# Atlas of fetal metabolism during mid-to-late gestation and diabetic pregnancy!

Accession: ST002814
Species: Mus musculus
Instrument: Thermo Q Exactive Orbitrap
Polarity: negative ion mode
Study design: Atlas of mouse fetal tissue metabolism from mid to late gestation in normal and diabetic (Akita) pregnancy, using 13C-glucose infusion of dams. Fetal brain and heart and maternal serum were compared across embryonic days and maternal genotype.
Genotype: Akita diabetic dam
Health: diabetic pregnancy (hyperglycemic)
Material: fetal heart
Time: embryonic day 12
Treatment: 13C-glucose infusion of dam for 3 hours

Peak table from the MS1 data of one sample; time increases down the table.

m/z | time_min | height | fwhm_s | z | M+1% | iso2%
720.600 | 19.20 | 1.6e4 | 41 | - | - | -
622.708 | 19.20 | 1.6e4 | 44 | - | - | -
842.536 | 19.20 | 1.1e4 | 14 | - | - | -
116.972 | 19.25 | 8.0e4 | 21 | - | - | -
576.681 | 19.25 | 1.9e4 | 41 | - | - | -
734.575 | 19.25 | 1.8e4 | 48 | - | - | -
712.594 | 19.25 | 1.4e4 | 31 | - | - | -
596.665 | 19.32 | 6.2e4 | 55 | - | - | -
116.927 | 19.32 | 4.8e4 | 14 | - | - | -
560.707 | 19.32 | 2.5e4 | 58 | - | - | -
516.718 | 19.32 | 1.7e4 | 31 | - | - | -
91.030 | 19.32 | 1.6e4 | 97 | - | - | -
237.133 | 19.32 | 1.4e4 | 243 | - | - | -
622.682 | 19.32 | 1.2e4 | 31 | - | - | -
620.709 | 19.37 | 4.1e4 | 55 | - | - | -
124.039 | 19.37 | 1.3e4 | 340 | - | - | -
359.801 | 19.37 | 1.0e4 | 27 | - | - | -
536.727 | 19.43 | 6.6e4 | 55 | - | - | -
184.968 | 19.43 | 2.6e4 | 34 | - | - | -
636.619 | 19.43 | 1.9e4 | 41 | - | - | -
796.577 | 19.43 | 1.3e4 | 31 | - | - | -
677.643 | 19.43 | 1.2e4 | 21 | - | - | -
474.728 | 19.49 | 7.6e4 | 51 | - | - | -
116.927 | 19.49 | 6.4e4 | 17 | - | - | -
430.737 | 19.49 | 4.8e4 | 55 | - | - | -
574.683 | 19.49 | 3.6e4 | 44 | - | - | -
105.934 | 19.49 | 3.2e4 | 20 | - | - | -
514.681 | 19.49 | 2.7e4 | 51 | - | - | -
674.638 | 19.49 | 2.3e4 | 48 | - | - | -
614.636 | 19.49 | 1.5e4 | 34 | - | - | -
103.997 | 19.49 | 1.5e4 | 219 | - | - | -
117.953 | 19.49 | 1.3e4 | 34 | - | - | -
436.772 | 19.54 | 2.0e5 | 58 | - | - | -
374.771 | 19.54 | 1.5e5 | 58 | - | - | -
636.683 | 19.54 | 4.0e4 | 48 | - | - | -
476.726 | 19.54 | 3.4e4 | 48 | - | - | -
538.725 | 19.54 | 3.1e4 | 51 | - | - | -
612.638 | 19.54 | 2.9e4 | 48 | - | - | -
638.681 | 19.54 | 1.8e4 | 48 | - | - | -
127.050 | 19.54 | 9.5e3 | 17 | - | - | -
340.828 | 19.60 | 2.6e4 | 37 | - | - | -
370.803 | 19.60 | 1.4e4 | 23 | - | - | -
496.751 | 19.60 | 1.2e4 | 34 | - | - | -
161.943 | 19.60 | 1.1e4 | 37 | - | - | -
120.044 | 19.60 | 9.1e3 | 145 | - | - | -
182.935 | 19.65 | 8.7e4 | 138 | - | - | -
396.794 | 19.65 | 2.2e4 | 34 | - | - | -
184.994 | 19.65 | 1.2e4 | 117 | - | - | -
146.985 | 19.65 | 1.0e4 | 58 | - | - | -
361.149 | 19.65 | 8.8e3 | 17 | - | - | -
232.904 | 19.71 | 5.6e4 | 48 | - | - | -
518.733 | 19.71 | 1.6e4 | 30 | - | - | -
269.053 | 19.71 | 1.2e4 | 30 | - | - | -
316.847 | 19.71 | 9.3e3 | 17 | - | - | -
182.991 | 19.77 | 7.9e4 | 56 | - | - | -
314.849 | 19.77 | 3.8e4 | 37 | - | - | -
336.807 | 19.77 | 2.0e4 | 37 | - | - | -
276.894 | 19.77 | 1.6e4 | 37 | - | - | -
392.773 | 19.77 | 1.5e4 | 27 | - | - | -
303.965 | 19.77 | 1.3e4 | 31 | - | - | -
458.798 | 19.77 | 1.3e4 | 38 | - | - | -
502.759 | 19.77 | 1.3e4 | 37 | - | - | -
294.850 | 19.77 | 1.2e4 | 27 | - | - | -
436.787 | 19.77 | 1.2e4 | 31 | - | - | -
234.902 | 19.77 | 1.1e4 | 17 | - | - | -
127.013 | 19.77 | 1.0e4 | 370 | - | - | -
182.898 | 19.82 | 4.3e4 | 35 | - | - | -
380.821 | 19.82 | 2.9e4 | 44 | - | - | -
182.981 | 19.82 | 2.9e4 | 73 | - | - | -
184.989 | 19.82 | 2.6e4 | 62 | - | - | -
376.798 | 19.82 | 2.3e4 | 34 | - | - | -
365.965 | 19.82 | 2.2e4 | 48 | - | - | -
272.837 | 19.82 | 2.0e4 | 34 | - | - | -
403.921 | 19.82 | 1.7e4 | 31 | - | - | -
190.890 | 19.82 | 1.7e4 | 44 | - | - | -
442.768 | 19.82 | 1.6e4 | 31 | - | - | -
266.892 | 19.82 | 1.6e4 | 37 | - | - | -
480.779 | 19.82 | 1.3e4 | 41 | - | - | -
420.813 | 19.82 | 1.2e4 | 24 | - | - | -
147.028 | 19.82 | 9.9e3 | 176 | - | - | -
312.829 | 19.82 | 9.7e3 | 14 | - | - | -
487.902 | 19.82 | 9.5e3 | 14 | - | - | -
254.862 | 19.88 | 5.2e4 | 41 | - | - | -
298.875 | 19.88 | 5.0e4 | 34 | - | - | -
278.876 | 19.88 | 2.3e4 | 31 | - | - | -
425.902 | 19.88 | 1.4e4 | 38 | - | - | -
387.947 | 19.88 | 1.3e4 | 24 | - | - | -
338.843 | 19.88 | 1.3e4 | 21 | - | - | -
306.866 | 19.88 | 1.2e4 | 21 | - | - | -
269.879 | 19.88 | 1.2e4 | 24 | - | - | -
486.784 | 19.88 | 1.1e4 | 21 | - | - | -
266.009 | 19.94 | 5.5e4 | 96 | - | - | -
366.842 | 19.94 | 4.9e4 | 28 | - | - | -
156.938 | 19.94 | 3.4e4 | 89 | - | - | -
320.833 | 19.94 | 3.0e4 | 28 | - | - | -
364.847 | 19.94 | 2.5e4 | 31 | - | - | -
256.862 | 19.94 | 2.1e4 | 38 | - | - | -
343.957 | 19.94 | 2.0e4 | 34 | - | - | -
324.855 | 19.94 | 1.9e4 | 27 | - | - | -
409.929 | 19.94 | 1.6e4 | 38 | - | - | -
482.761 | 19.94 | 1.4e4 | 21 | - | - | -
466.787 | 19.94 | 1.1e4 | 21 | - | - | -
450.786 | 19.94 | 1.0e4 | 27 | - | - | -
172.916 | 20.00 | 8.3e4 | 96 | - | - | -
216.930 | 20.00 | 7.2e4 | 42 | - | - | -
210.925 | 20.00 | 5.1e4 | 38 | - | - | -
270.892 | 20.00 | 3.4e4 | 35 | - | - | -
250.917 | 20.00 | 2.7e4 | 52 | - | - | -
360.825 | 20.00 | 2.6e4 | 34 | - | - | -
178.933 | 20.00 | 1.6e4 | 42 | - | - | -
349.991 | 20.00 | 1.5e4 | 46 | - | - | -
332.864 | 20.00 | 1.4e4 | 42 | - | - | -
398.834 | 20.00 | 1.3e4 | 31 | - | - | -
404.839 | 20.00 | 1.3e4 | 24 | - | - | -
296.855 | 20.00 | 1.1e4 | 21 | - | - | -
388.850 | 20.00 | 1.1e4 | 21 | - | - | -
282.902 | 20.05 | 5.1e4 | 35 | - | - | -
304.859 | 20.05 | 2.5e4 | 52 | - | - | -
432.813 | 20.05 | 2.5e4 | 28 | - | - | -
287.991 | 20.05 | 2.2e4 | 46 | - | - | -
306.002 | 20.05 | 2.1e4 | 31 | - | - | -
240.889 | 20.05 | 2.0e4 | 49 | - | - | -
174.916 | 20.05 | 2.0e4 | 46 | - | - | -
426.794 | 20.05 | 1.7e4 | 31 | - | - | -
187.933 | 20.05 | 1.7e4 | 41 | - | - | -
322.870 | 20.05 | 1.7e4 | 39 | - | - | -
322.894 | 20.05 | 1.2e4 | 31 | - | - | -
450.814 | 20.05 | 1.1e4 | 25 | - | - | -
192.914 | 20.05 | 1.1e4 | 35 | - | - | -
470.809 | 20.05 | 1.0e4 | 18 | - | - | -
310.884 | 20.05 | 8.2e3 | 21 | - | - | -
244.905 | 20.11 | 1.6e5 | 46 | - | - | -
310.876 | 20.11 | 8.3e4 | 52 | - | - | -
238.888 | 20.11 | 7.7e4 | 38 | - | - | -
288.894 | 20.11 | 3.4e4 | 66 | - | - | -
143.914 | 20.11 | 1.8e4 | 62 | - | - | -
348.873 | 20.11 | 1.5e4 | 63 | - | - | -
371.974 | 20.11 | 1.4e4 | 31 | - | - | -
308.881 | 20.11 | 1.4e4 | 45 | - | - | -
280.881 | 20.11 | 1.2e4 | 42 | - | - | -
166.060 | 20.11 | 1.1e4 | 31 | - | - | -
316.877 | 20.11 | 1.1e4 | 42 | - | - | -
292.874 | 20.11 | 1.0e4 | 31 | - | - | -
358.845 | 20.11 | 9.3e3 | 21 | - | - | -
350.869 | 20.17 | 3.3e4 | 52 | - | - | -
327.983 | 20.17 | 3.0e4 | 46 | - | - | -
344.851 | 20.17 | 3.0e4 | 59 | - | - | -
393.955 | 20.17 | 2.1e4 | 63 | - | - | -
370.850 | 20.17 | 1.6e4 | 76 | - | - | -
382.862 | 20.17 | 1.2e4 | 107 | - | - | -
388.865 | 20.17 | 1.0e4 | 45 | - | - | -
120.995 | 20.17 | 9.7e3 | 21 | - | - | -
464.806 | 20.17 | 9.2e3 | 39 | - | - | -
169.122 | 20.17 | 8.8e3 | 52 | - | - | -
454.835 | 20.17 | 8.7e3 | 45 | - | - | -
184.929 | 20.23 | 1.9e4 | 66 | - | - | -
416.840 | 20.23 | 1.8e4 | 31 | - | - | -
410.821 | 20.23 | 1.6e4 | 46 | - | - | -
278.880 | 20.23 | 1.4e4 | 31 | - | - | -
246.903 | 20.23 | 1.2e4 | 45 | - | - | -
392.832 | 20.23 | 1.2e4 | 83 | - | - | -
184.892 | 20.23 | 1.0e4 | 87 | - | - | -
442.827 | 20.28 | 1.0e4 | 56 | - | - | -
372.891 | 20.28 | 9.1e3 | 96 | - | - | -
118.007 | 20.34 | 1.4e4 | 189 | - | - | -
206.948 | 20.40 | 8.6e4 | 185 | - | - | -
266.928 | 20.40 | 5.7e4 | 162 | - | - | -
138.981 | 20.40 | 1.5e4 | 209 | - | - | -
96.987 | 20.40 | 8.9e3 | 151 | - | - | -
178.902 | 20.46 | 1.8e4 | 209 | - | - | -
400.865 | 20.46 | 1.4e4 | 121 | - | - | -
184.966 | 20.52 | 1.4e5 | 213 | - | - | -
166.060 | 20.52 | 1.2e4 | 28 | - | - | -
318.856 | 20.52 | 1.2e4 | 73 | - | - | -
140.976 | 20.58 | 1.1e5 | 188 | - | - | -
158.942 | 20.58 | 3.1e4 | 178 | - | - | -
182.927 | 20.63 | 1.1e4 | 31 | - | - | -
258.880 | 20.63 | 1.0e4 | 124 | - | - | -
189.957 | 20.63 | 8.7e3 | 79 | - | - | -
200.956 | 20.69 | 1.2e5 | 165 | - | - | -
224.914 | 20.69 | 2.6e4 | 151 | - | - | -
96.958 | 20.69 | 1.6e4 | 212 | - | - | -
426.852 | 20.69 | 1.1e4 | 154 | - | - | -
366.886 | 20.69 | 1.1e4 | 104 | - | - | -
182.990 | 20.75 | 8.4e4 | 63 | - | - | -
162.959 | 20.75 | 5.4e4 | 171 | - | - | -
184.986 | 20.75 | 2.8e4 | 134 | - | - | -
118.950 | 20.75 | 2.5e4 | 178 | - | - | -
256.914 | 20.75 | 1.1e4 | 157 | - | - | -
196.940 | 20.75 | 1.1e4 | 145 | - | - | -
120.995 | 20.75 | 8.8e3 | 136 | - | - | -
166.956 | 20.81 | 9.1e4 | 188 | - | - | -
300.915 | 20.81 | 2.8e4 | 158 | - | - | -
297.152 | 20.81 | 1.2e4 | 172 | - | - | -
258.890 | 20.81 | 1.1e4 | 148 | - | - | -
214.069 | 20.81 | 8.4e3 | 38 | - | - | -
234.944 | 20.87 | 5.6e4 | 165 | - | - | -
336.866 | 20.87 | 2.0e4 | 202 | - | - | -
100.002 | 20.87 | 8.3e3 | 58 | - | - | -
306.920 | 20.92 | 1.4e4 | 155 | - | - | -
352.893 | 20.92 | 1.3e4 | 155 | - | - | -
366.874 | 20.92 | 1.0e4 | 117 | - | - | -
182.955 | 20.98 | 1.0e5 | 87 | - | - | -
182.935 | 20.98 | 9.5e4 | 21 | - | - | -
123.945 | 20.98 | 3.4e4 | 17 | - | - | -
184.932 | 20.98 | 3.0e4 | 52 | - | - | -
141.018 | 20.98 | 8.3e3 | 142 | - | - | -
182.987 | 21.04 | 7.8e4 | 21 | - | - | -
183.028 | 21.10 | 6.3e4 | 28 | - | - | -
182.979 | 21.10 | 3.1e4 | 96 | - | - | -
195.950 | 21.10 | 9.4e3 | 134 | - | - | -
183.000 | 21.16 | 1.4e4 | 48 | - | - | -
342.871 | 21.16 | 1.4e4 | 128 | - | - | -
166.060 | 21.16 | 1.4e4 | 55 | - | - | -
264.907 | 21.16 | 1.3e4 | 168 | - | - | -
258.947 | 21.16 | 1.3e4 | 141 | - | - | -
218.897 | 21.16 | 1.1e4 | 62 | - | - | -
253.085 | 21.16 | 9.7e3 | 124 | - | - | -
206.936 | 21.16 | 9.6e3 | 52 | - | - | -
182.989 | 21.21 | 7.6e4 | 31 | - | - | -
178.974 | 21.21 | 3.9e4 | 165 | - | - | -
176.940 | 21.21 | 2.6e4 | 171 | - | - | -
260.923 | 21.21 | 1.8e4 | 155 | - | - | -
316.891 | 21.21 | 1.8e4 | 189 | - | - | -
260.935 | 21.21 | 1.0e4 | 97 | - | - | -
134.984 | 21.27 | 1.1e5 | 165 | - | - | -
254.930 | 21.27 | 2.6e4 | 152 | - | - | -
296.881 | 21.27 | 2.3e4 | 176 | - | - | -
276.900 | 21.27 | 2.3e4 | 168 | - | - | -
78.957 | 21.27 | 1.9e4 | 219 | - | - | -
182.956 | 21.32 | 9.5e4 | 34 | - | - | -
194.963 | 21.32 | 3.0e4 | 158 | - | - | -
192.918 | 21.38 | 1.6e4 | 154 | - | - | -
252.943 | 21.44 | 1.9e4 | 167 | - | - | -
198.948 | 21.44 | 1.6e4 | 151 | - | - | -
118.940 | 21.44 | 9.4e3 | 145 | - | - | -
194.939 | 21.44 | 8.2e3 | 96 | - | - | -
160.963 | 21.50 | 3.4e4 | 162 | - | - | -
167.052 | 21.50 | 1.5e4 | 128 | - | - | -
136.960 | 21.50 | 1.4e4 | 155 | - | - | -
274.917 | 21.50 | 1.0e4 | 134 | - | - | -
111.007 | 21.50 | 9.2e3 | 121 | - | - | -
182.955 | 21.55 | 9.8e4 | 138 | - | - | -
182.991 | 21.55 | 7.3e4 | 35 | - | - | -
234.956 | 21.55 | 1.8e4 | 152 | - | - | -
308.056 | 21.55 | 1.7e4 | 220 | - | - | -
173.968 | 21.55 | 1.2e4 | 158 | - | - | -
231.914 | 21.55 | 1.1e4 | 155 | - | - | -
234.925 | 21.55 | 9.7e3 | 107 | - | - | -
384.056 | 21.55 | 8.6e3 | 95 | - | - | -
112.998 | 21.55 | 8.4e3 | 117 | - | - | -
181.957 | 21.55 | 8.3e3 | 114 | - | - | -
194.951 | 21.61 | 1.5e5 | 168 | - | - | -
156.947 | 21.61 | 1.3e4 | 168 | - | - | -
300.903 | 21.67 | 2.5e4 | 158 | - | - | -
166.060 | 21.67 | 1.5e4 | 27 | - | - | -
183.030 | 21.72 | 3.6e4 | 14 | - | - | -
74.992 | 21.72 | 3.3e4 | 189 | - | - | -
394.858 | 21.72 | 9.7e3 | 79 | - | - | -
234.157 | 21.72 | 9.2e3 | 69 | - | - | -
244.946 | 21.72 | 8.5e3 | 89 | - | - | -
294.910 | 21.78 | 4.3e4 | 171 | - | - | -
234.931 | 21.78 | 2.1e4 | 158 | - | - | -
192.974 | 21.78 | 1.6e4 | 148 | - | - | -
238.909 | 21.78 | 8.6e3 | 61 | - | - | -
182.898 | 21.84 | 5.9e4 | 21 | - | - | -
251.946 | 21.84 | 2.0e4 | 171 | - | - | -
184.893 | 21.84 | 1.9e4 | 31 | - | - | -
388.028 | 21.84 | 1.4e4 | 174 | - | - | -
143.914 | 21.84 | 1.1e4 | 28 | - | - | -
99.007 | 21.84 | 8.3e3 | 27 | - | - | -
250.946 | 21.90 | 1.8e5 | 184 | - | - | -
232.948 | 21.90 | 2.4e4 | 155 | - | - | -
276.925 | 21.90 | 1.4e4 | 154 | - | - | -
112.934 | 21.90 | 1.2e4 | 175 | - | - | -
256.901 | 21.90 | 1.2e4 | 189 | - | - | -
306.080 | 21.90 | 1.1e4 | 116 | - | - | -
346.875 | 21.90 | 8.6e3 | 117 | - | - | -
288.069 | 21.96 | 3.4e4 | 174 | - | - | -
208.952 | 21.96 | 1.8e4 | 141 | - | - | -
268.932 | 21.96 | 8.5e3 | 131 | - | - | -
182.956 | 22.01 | 9.1e4 | 21 | - | - | -
154.971 | 22.01 | 5.3e4 | 152 | - | - | -
366.046 | 22.01 | 1.3e4 | 178 | - | - | -
212.974 | 22.01 | 1.3e4 | 148 | - | - | -
254.918 | 22.06 | 1.3e5 | 174 | - | - | -
243.979 | 22.06 | 5.0e4 | 383 | - | - | -
255.917 | 22.06 | 1.6e4 | 155 | - | - | -
166.060 | 22.06 | 1.6e4 | 24 | - | - | -
212.949 | 22.06 | 1.4e4 | 134 | - | - | -
183.002 | 22.06 | 8.5e3 | 41 | - | - | -
120.971 | 22.13 | 1.9e5 | 271 | - | - | -
154.958 | 22.13 | 5.7e4 | 175 | - | - | -
184.932 | 22.13 | 2.9e4 | 88 | - | - | -
152.982 | 22.13 | 2.1e4 | 151 | - | - | -
292.915 | 22.13 | 2.0e4 | 106 | - | - | -
294.922 | 22.13 | 1.4e4 | 152 | - | - | -
278.933 | 22.13 | 9.5e3 | 134 | - | - | -
307.994 | 22.13 | 9.1e3 | 144 | - | - | -
183.028 | 22.18 | 5.2e4 | 20 | - | - | -
133.017 | 22.18 | 9.8e3 | 158 | - | - | -
174.966 | 22.18 | 9.0e3 | 51 | - | - | -
410.834 | 22.18 | 8.5e3 | 79 | - | - | -
134.959 | 22.24 | 4.8e4 | 182 | - | - | -
104.998 | 22.24 | 8.4e3 | 71 | - | - | -
168.960 | 22.29 | 5.9e4 | 158 | - | - | -
142.961 | 22.29 | 1.2e4 | 158 | - | - | -
232.936 | 22.29 | 1.1e4 | 147 | - | - | -
358.836 | 22.29 | 9.3e3 | 92 | - | - | -
99.006 | 22.29 | 8.7e3 | 57 | - | - | -
354.040 | 22.35 | 1.9e4 | 155 | - | - | -
92.024 | 22.35 | 1.2e4 | 34 | - | - | -
115.050 | 22.35 | 1.1e4 | 259 | - | - | -
100.002 | 22.35 | 9.4e3 | 68 | - | - | -
153.090 | 22.35 | 8.9e3 | 38 | - | - | -
118.039 | 22.35 | 8.8e3 | 51 | - | - | -
141.029 | 22.35 | 8.7e3 | 31 | - | - | -
148.960 | 22.41 | 2.0e4 | 151 | - | - | -
266.037 | 22.41 | 1.5e4 | 140 | - | - | -
286.012 | 22.41 | 1.3e4 | 195 | - | - | -
152.925 | 22.41 | 1.3e4 | 145 | - | - | -
176.934 | 22.47 | 7.5e4 | 144 | - | - | -
165.942 | 22.47 | 1.7e4 | 162 | - | - | -
95.023 | 22.47 | 1.6e4 | 123 | - | - | -
164.938 | 22.47 | 8.7e3 | 106 | - | - | -
256.889 | 22.52 | 3.1e4 | 144 | - | - | -
123.945 | 22.52 | 2.7e4 | 27 | - | - | -
268.919 | 22.52 | 1.8e4 | 134 | - | - | -
245.976 | 22.52 | 1.8e4 | 264 | - | - | -
240.021 | 22.52 | 1.7e4 | 147 | - | - | -
328.886 | 22.52 | 1.5e4 | 161 | - | - | -
274.924 | 22.52 | 9.3e3 | 138 | - | - | -
114.950 | 22.58 | 5.4e4 | 185 | - | - | -
190.917 | 22.58 | 2.2e4 | 134 | - | - | -
158.974 | 22.58 | 1.4e4 | 165 | - | - | -
222.914 | 22.64 | 1.6e5 | 161 | - | - | -
140.964 | 22.64 | 8.5e4 | 161 | 1 | 13 | -
180.957 | 22.64 | 6.1e4 | 164 | - | - | -
246.929 | 22.64 | 4.7e4 | 161 | - | - | -
328.877 | 22.64 | 3.8e4 | 158 | - | - | -
305.993 | 22.64 | 3.3e4 | 157 | - | - | -
268.070 | 22.64 | 2.5e4 | 151 | - | - | -
284.047 | 22.64 | 2.2e4 | 144 | - | - | -
280.904 | 22.64 | 1.9e4 | 141 | - | - | -
198.916 | 22.64 | 1.8e4 | 105 | - | - | -
123.018 | 22.64 | 1.1e4 | 113 | - | - | -
154.942 | 22.64 | 8.7e3 | 110 | - | - | -
106.039 | 22.69 | 1.1e5 | 44 | - | - | -
109.039 | 22.69 | 7.7e4 | 58 | - | - | -
83.023 | 22.69 | 5.5e4 | 40 | - | - | -
262.907 | 22.69 | 4.7e4 | 154 | - | - | -
136.050 | 22.69 | 4.6e4 | 58 | - | - | -
125.034 | 22.69 | 3.9e4 | 61 | - | - | -
148.050 | 22.69 | 3.3e4 | 44 | - | - | -
122.034 | 22.69 | 2.9e4 | 40 | - | - | -
306.896 | 22.69 | 2.9e4 | 161 | - | - | -
132.055 | 22.69 | 2.6e4 | 44 | - | - | -
288.885 | 22.69 | 2.6e4 | 158 | - | - | -
113.034 | 22.69 | 2.5e4 | 78 | - | - | -
97.039 | 22.69 | 2.3e4 | 75 | - | - | -
371.964 | 22.69 | 2.1e4 | 34 | - | - | -
134.034 | 22.69 | 2.1e4 | 44 | - | - | -
166.060 | 22.69 | 2.1e4 | 72 | - | - | -
163.061 | 22.69 | 2.1e4 | 37 | - | - | -
107.023 | 22.69 | 1.9e4 | 54 | - | - | -
110.034 | 22.69 | 1.9e4 | 54 | - | - | -
312.900 | 22.69 | 1.7e4 | 158 | - | - | -
272.921 | 22.69 | 1.6e4 | 181 | - | - | -
411.956 | 22.69 | 1.6e4 | 164 | - | - | -
99.018 | 22.69 | 1.6e4 | 54 | - | - | -
415.990 | 22.69 | 1.6e4 | 85 | - | - | -
152.045 | 22.69 | 1.6e4 | 44 | - | - | -
140.045 | 22.69 | 1.5e4 | 51 | - | - | -
108.019 | 22.69 | 1.5e4 | 51 | - | - | -
394.847 | 22.69 | 1.5e4 | 158 | - | - | -
290.016 | 22.69 | 1.5e4 | 154 | - | - | -
175.061 | 22.69 | 1.5e4 | 65 | - | - | -
82.028 | 22.69 | 1.4e4 | 126 | - | - | -
107.035 | 22.69 | 1.4e4 | 40 | - | - | -
124.050 | 22.69 | 1.4e4 | 51 | - | - | -
179.055 | 22.69 | 1.3e4 | 44 | - | - | -
105.044 | 22.69 | 1.2e4 | 51 | - | - | -
350.019 | 22.69 | 1.2e4 | 144 | - | - | -
164.045 | 22.69 | 1.2e4 | 65 | - | - | -
150.066 | 22.69 | 1.2e4 | 71 | - | - | -
139.050 | 22.69 | 1.2e4 | 44 | - | - | -
126.029 | 22.69 | 1.0e4 | 68 | - | - | -
105.018 | 22.69 | 9.1e3 | 89 | - | - | -
228.931 | 22.75 | 1.5e5 | 185 | - | - | -
294.902 | 22.75 | 5.6e4 | 174 | - | - | -
334.895 | 22.75 | 3.4e4 | 26 | - | - | -
312.913 | 22.75 | 1.7e4 | 44 | - | - | -
400.865 | 22.75 | 1.2e4 | 27 | - | - | -
116.927 | 22.80 | 1.9e5 | 30 | - | - | -
312.010 | 22.80 | 9.8e4 | 178 | - | - | -
377.981 | 22.80 | 4.8e4 | 40 | - | - | -
117.927 | 22.80 | 2.3e4 | 26 | - | - | -
417.973 | 22.80 | 1.3e4 | 40 | - | - | -
460.840 | 22.80 | 1.0e4 | 157 | - | - | -
422.007 | 22.80 | 8.4e3 | 23 | - | - | -
